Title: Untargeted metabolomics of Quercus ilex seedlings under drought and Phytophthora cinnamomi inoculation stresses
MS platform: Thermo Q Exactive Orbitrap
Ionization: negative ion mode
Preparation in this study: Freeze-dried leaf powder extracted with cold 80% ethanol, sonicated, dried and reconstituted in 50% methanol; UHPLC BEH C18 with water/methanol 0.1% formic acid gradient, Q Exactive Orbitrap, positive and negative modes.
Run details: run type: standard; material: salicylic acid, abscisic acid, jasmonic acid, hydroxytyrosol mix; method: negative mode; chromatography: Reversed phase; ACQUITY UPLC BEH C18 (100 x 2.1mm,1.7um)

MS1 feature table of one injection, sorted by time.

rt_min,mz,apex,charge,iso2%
1.30,267.0274,1.1e5,-,-
1.31,98.9737,6.5e5,-,-
1.31,149.0242,4.6e5,-,-
1.31,235.0222,3.1e5,-,-
1.31,286.9937,2.6e5,-,-
1.31,168.0426,1.6e5,-,-
1.31,231.8844,1.4e5,-,-
1.31,183.8864,1.1e5,-,-
1.31,313.9729,8.1e4,-,-
1.33,413.8219,1.8e5,-,-
1.33,112.4216,9.5e4,-,-
1.33,175.9594,8.3e4,-,-
1.34,116.9331,1.4e5,-,-
1.34,103.0399,1.3e5,-,-
1.34,271.9210,1.1e5,-,-
1.34,310.8813,8.2e4,-,-
1.35,253.9551,2.4e5,-,-
1.35,339.8865,1.6e5,-,-
1.37,281.9498,1.3e6,-,-
1.37,287.9158,1.0e6,-,-
1.37,235.9443,7.4e5,-,-
1.37,331.9323,3.5e5,-,-
1.37,327.9737,2.6e5,-,-
1.37,337.8983,1.1e5,-,-
1.37,244.9599,1.0e5,-,-
1.37,279.9543,9.4e4,-,-
1.38,75.0087,6.3e5,-,-
1.38,349.9372,1.6e5,-,-
1.38,385.8927,1.5e5,-,-
1.38,186.9388,8.8e4,-,-
1.38,252.9963,8.7e4,-,-
1.38,352.8715,8.5e4,-,-
1.40,242.8940,1.1e5,-,-
1.40,233.1546,8.5e4,-,-
1.41,118.9266,5.2e5,-,-
1.41,116.9241,1.1e5,-,-
1.42,334.8508,1.1e5,-,-
1.42,435.8038,9.3e4,-,-
1.42,160.9761,9.0e4,-,-
1.42,267.0721,8.3e4,-,-
1.42,138.9874,8.2e4,-,-
1.44,113.5550,2.8e5,-,-
1.44,112.4201,2.7e5,-,-
1.44,221.0551,9.5e4,-,-
1.46,109.0293,9.8e5,-,-
1.46,242.8942,1.3e5,-,-
1.46,387.8622,8.4e4,-,-
1.48,118.9266,5.0e5,-,-
1.48,99.9255,2.7e5,-,-
1.48,197.0453,2.1e5,-,-
1.48,463.8046,1.7e5,-,-
1.49,144.9233,1.3e6,-,-
1.49,89.0243,1.0e6,-,-
1.49,135.8945,1.8e5,-,-
1.49,158.9253,1.2e5,-,-
1.49,193.0504,8.5e4,-,-
1.50,113.5559,3.2e5,-,-
1.50,318.8532,1.3e5,-,-
1.50,116.9327,1.3e5,-,-
1.53,199.0611,1.4e5,-,-
1.53,112.9592,1.2e5,-,-
1.53,199.9399,9.9e4,-,-
1.54,113.9847,1.0e5,-,-
1.56,96.9661,4.4e5,-,-
1.56,112.4170,3.4e5,-,-
1.56,113.5707,1.4e5,-,-
1.56,127.0148,1.1e5,-,-
1.57,75.0087,6.3e5,-,-
1.58,118.9266,5.9e5,-,-
1.60,113.0119,1.4e5,-,-
1.60,112.9607,1.3e5,-,-
1.60,113.1224,1.0e5,-,-
1.60,112.8497,8.6e4,-,-
1.61,89.0243,8.3e5,-,-
1.61,304.8746,9.7e4,-,-
1.62,115.9204,6.6e5,-,-
1.62,316.8533,2.8e5,-,-
1.62,142.9463,9.2e4,-,-
1.65,98.9737,6.7e5,-,-
1.65,75.0087,5.9e5,-,-
1.66,195.9059,1.3e5,-,-
1.68,118.9266,5.6e5,-,-
1.69,113.0242,5.4e5,-,-
1.69,238.9127,2.0e5,-,-
1.69,116.9241,1.2e5,-,-
1.71,113.5583,2.6e5,-,-
1.71,117.0555,1.0e5,-,-
1.72,75.0087,6.1e5,-,-
1.72,118.9266,5.0e5,-,-
1.72,156.8947,1.6e5,-,-
1.72,116.9327,1.3e5,-,-
1.72,173.0818,8.3e4,-,-
1.73,163.0400,4.5e5,1,-
1.73,225.8971,4.0e5,-,-
1.73,197.9400,3.4e5,-,-
1.73,367.8163,1.9e5,-,-
1.73,177.0556,1.4e5,-,-
1.73,210.9162,1.1e5,-,-
1.73,296.8461,1.0e5,-,-
1.73,137.8917,9.3e4,-,-
